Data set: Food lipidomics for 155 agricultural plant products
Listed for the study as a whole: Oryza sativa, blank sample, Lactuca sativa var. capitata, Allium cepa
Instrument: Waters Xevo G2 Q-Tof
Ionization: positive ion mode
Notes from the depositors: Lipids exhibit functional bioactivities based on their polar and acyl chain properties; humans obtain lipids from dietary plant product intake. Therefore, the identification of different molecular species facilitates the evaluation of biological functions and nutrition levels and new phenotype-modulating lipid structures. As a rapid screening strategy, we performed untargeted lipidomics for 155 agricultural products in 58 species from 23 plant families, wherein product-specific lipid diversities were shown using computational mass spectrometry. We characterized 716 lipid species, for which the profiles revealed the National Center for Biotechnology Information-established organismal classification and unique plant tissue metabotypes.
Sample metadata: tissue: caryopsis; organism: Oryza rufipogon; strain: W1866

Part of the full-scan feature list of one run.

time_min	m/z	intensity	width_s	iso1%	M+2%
7.02	213.1528	5.9e2	2	-	-
7.02	188.9575	1.7e3	17	-	-
7.02	193.1505	9.4e2	2	-	-
7.02	163.1322	7.6e2	3	-	-
7.02	115.0772	6.4e2	3	-	-
7.03	955.7621	1.3e3	1	-	-
7.03	171.1028	8.1e2	26	-	-
7.03	927.7444	6.4e2	3	-	-
7.03	895.7337	1.5e3	2	-	-
7.03	881.7615	1.2e3	4	-	-
7.03	195.1265	9.8e2	8	-	-
7.03	371.3210	8.8e2	3	-	-
7.03	239.1283	8.3e2	1	-	-
7.03	139.0470	7.2e2	6	-	-
7.03	209.1148	6.5e2	8	-	-
7.03	399.3511	1.3e3	2	-	-
7.03	736.6690	9.6e2	3	-	-
7.03	193.1430	9.4e2	17	-	-
7.03	371.3086	9.2e2	1	-	-
7.03	103.1126	8.4e2	5	-	-
7.03	901.7612	7.9e2	6	-	-
7.03	823.7496	7.2e2	2	-	-
7.03	209.0833	6.3e2	2	-	-
7.03	185.0823	6.0e2	2	-	-
7.04	182.1923	6.8e2	5	-	-
7.04	444.4056	8.7e2	7	-	-
7.04	205.0874	8.1e2	17	-	-
7.04	253.1811	7.3e2	3	-	-
7.04	867.7842	7.0e2	8	-	-
7.04	223.1348	6.8e2	2	-	-
7.04	135.1028	6.3e2	2	-	-
7.04	288.1822	6.3e2	2	-	-
7.05	183.1027	1.6e3	15	-	-
7.05	123.9308	7.1e2	1	-	-
7.05	211.0936	5.9e2	4	-	-
7.05	915.7922	1.2e3	2	-	-
7.05	920.7451	1.1e3	2	-	-
7.05	253.1419	8.4e2	13	-	-
7.05	822.7175	7.0e2	3	-	-
7.05	246.1717	6.4e2	1	-	-
7.05	1052.8334	6.0e2	4	-	-
7.06	736.6535	1.0e3	2	-	-
7.06	921.7311	1.3e3	2	-	-
7.06	895.7488	1.1e3	2	-	-
7.06	157.0873	8.6e2	3	-	-
7.06	309.2247	7.0e2	2	-	-
7.06	866.8063	6.3e2	3	-	-
7.07	209.1204	8.4e2	2	-	-
7.08	696.6454	1.1e3	2	-	-
7.08	190.9533	1.3e3	6	-	-
7.08	736.6417	1.0e3	4	-	-
7.08	919.8084	9.8e2	2	-	-
7.08	193.1463	9.0e2	4	-	-
7.08	371.3268	7.3e2	1	-	-
7.08	413.2715	6.0e2	4	-	-
7.08	905.7876	9.9e2	1	-	-
7.08	893.7979	8.5e2	3	-	-
7.08	881.7651	7.0e2	3	-	-
7.08	670.6360	6.4e2	7	-	-
7.08	199.1717	6.3e2	6	-	-
7.09	1039.7701	1.4e3	2	-	-
7.09	957.8107	8.3e2	1	-	-
7.09	906.2494	1.4e3	3	-	-
7.09	293.1982	8.9e2	3	-	-
7.09	449.3380	8.7e2	6	-	-
7.09	225.1050	6.1e2	7	-	-
7.09	393.2860	6.0e2	16	-	-
7.10	907.2367	1.2e3	2	-	-
7.10	906.2644	1.2e3	2	-	-
7.10	338.3464	9.3e2	3	-	-
7.10	185.1169	9.2e2	5	-	-
7.10	371.3202	6.9e2	3	-	-
7.10	141.0918	5.9e2	3	-	-
7.10	908.7846	1.4e3	5	-	-
7.10	1040.7716	1.2e3	3	-	-
7.10	931.8251	1.1e3	3	-	-
7.10	213.1097	6.5e2	2	-	-
7.10	195.1378	6.4e2	4	-	-
7.11	696.6521	1.4e3	3	-	-
7.11	114.0915	1.0e3	3	-	-
7.11	908.2534	8.5e2	4	-	-
7.11	937.6993	7.7e2	3	-	-
7.11	413.2635	6.4e2	6	-	-
7.11	820.7175	6.4e2	3	34	-
7.11	919.7959	6.2e2	5	-	-
7.11	947.8040	6.0e2	11	-	-
7.12	921.7547	1.7e3	9	42	-
7.12	896.7359	1.7e3	6	-	-
7.12	907.2603	1.6e3	4	67	-
7.12	171.1486	1.3e3	7	-	-
7.12	927.7884	1.1e3	9	-	-
7.12	931.8077	1.0e3	7	-	-
7.12	829.7213	8.9e2	4	-	-
7.12	885.7134	7.2e2	3	-	-
7.12	908.2816	7.2e2	4	-	-
7.12	892.6939	7.1e2	4	-	-
7.13	927.7576	9.6e2	6	-	-
7.13	103.1106	7.4e2	11	-	-
7.13	958.8182	6.4e2	6	-	-
7.13	211.0954	5.9e2	5	-	-
7.14	869.7220	1.5e3	5	63	23
7.14	934.8011	1.1e3	5	-	-
7.14	937.7524	1.1e3	4	-	-
7.14	911.7288	1.0e3	3	-	-
7.14	255.1563	6.7e2	3	-	-
7.14	954.7770	8.2e2	3	-	-
7.15	905.8003	1.0e3	7	-	-
7.15	207.1528	6.6e2	8	-	-
7.16	183.1067	7.6e2	6	-	-
7.17	683.6460	1.5e3	5	-	-
7.18	891.6922	1.0e3	5	-	-
7.18	940.8089	9.6e2	3	-	-
7.18	683.6588	7.3e2	5	-	-
7.18	127.1096	7.3e2	2	-	-
7.20	918.7283	1.2e3	6	-	-
7.20	151.0963	1.1e3	12	-	-
7.20	293.1750	7.6e2	4	-	-
7.20	957.8294	7.2e2	3	-	-
7.21	824.7394	1.0e3	7	69	-
7.21	101.0590	8.8e2	4	-	-
7.21	904.7771	8.1e2	7	-	-
7.21	444.4007	7.6e2	6	-	-
7.21	130.1585	6.0e2	4	-	-
7.22	847.2930	1.2e3	6	-	-
7.22	213.1129	9.1e2	9	-	-
7.22	848.2822	8.4e2	5	-	-
7.23	193.1418	8.7e2	4	-	-
7.23	237.1751	7.2e2	5	-	-
7.23	201.1103	6.9e2	4	-	-
7.24	251.1812	1.4e3	6	-	-
7.24	932.8084	1.3e3	2	-	-
7.24	846.2921	1.2e3	4	-	-
7.25	819.6323	1.2e3	3	-	-
7.25	818.6161	1.1e3	8	-	-
7.26	836.7454	1.3e3	4	-	-
7.26	788.6804	1.3e3	5	63	29
7.26	209.1151	1.2e3	3	-	-
7.26	882.7767	1.1e3	4	-	-
7.26	922.7360	9.6e2	2	-	-
7.26	867.6975	9.5e2	4	66	-
7.26	818.6381	8.2e2	3	-	-
7.26	838.6640	7.1e2	4	-	-
7.26	837.7351	6.9e2	5	52	-
7.26	283.2594	6.1e2	4	-	-
7.26	837.6353	1.7e3	2	-	-
7.26	920.8122	1.4e3	4	-	-
7.26	826.7619	1.2e3	5	-	-
7.26	788.6639	9.4e2	3	-	-
7.26	929.7809	8.9e2	2	-	-
7.26	103.1142	6.9e2	5	-	-
7.26	681.6818	6.5e2	3	-	-
7.27	867.8035	9.9e2	2	-	-
7.27	213.1086	7.6e2	5	-	-
7.27	958.8218	6.9e2	2	72	-
7.27	956.7924	6.6e2	6	-	-
7.27	199.1698	6.3e2	4	-	-
7.27	227.1284	1.5e3	29	-	-
7.28	836.7313	1.5e3	2	-	-
7.28	399.3451	1.4e3	4	-	-
7.28	923.7630	9.3e2	5	39	-
7.28	449.3383	6.7e2	2	-	-
7.28	239.1255	6.4e2	3	-	-
7.28	724.6887	8.6e2	2	-	-
7.28	241.1443	6.4e2	5	-	-
7.29	712.6722	6.2e2	5	-	-
7.29	309.2141	1.2e3	1	-	-
7.29	155.1079	9.4e2	2	-	-
7.29	743.5953	7.5e2	4	-	-
7.29	213.1458	5.8e2	2	-	-
7.30	444.4073	9.3e2	2	-	-
7.30	881.7692	9.0e2	2	-	-
7.30	727.6220	1.6e3	3	-	-
7.30	864.7519	9.7e2	5	-	-
7.30	413.2666	9.4e2	1	-	-
7.30	724.6597	6.9e2	4	-	-
7.30	193.1461	9.7e2	4	-	-
7.30	867.7861	8.8e2	9	-	-
7.30	617.5503	6.5e2	5	-	-
7.30	712.6468	6.4e2	3	-	-
7.30	288.1779	5.9e2	11	-	-
7.31	309.2293	6.9e2	1	-	-
7.32	209.1202	7.3e2	5	-	-
7.32	449.3408	7.1e2	3	-	-
7.32	863.7821	7.1e2	7	-	-
7.32	142.9420	5.8e2	4	-	-
7.33	855.6966	9.6e2	5	-	-
7.34	944.8287	1.5e3	11	-	-
7.34	840.6923	8.7e2	3	-	-
7.35	190.9534	1.2e3	4	-	-
7.35	795.6351	1.0e3	6	52	-
7.35	933.8205	9.6e2	5	-	-
7.35	139.0467	7.2e2	9	-	-
7.35	901.5251	1.9e3	2	46	88
7.35	817.6100	1.7e3	7	-	-
7.35	229.1419	6.7e2	5	-	-
7.35	912.7704	6.3e2	3	-	-
7.35	826.6706	6.3e2	3	-	-
7.36	815.6702	1.3e3	6	-	-
7.36	897.7526	1.2e3	7	-	-
7.36	955.7778	7.6e2	5	-	-
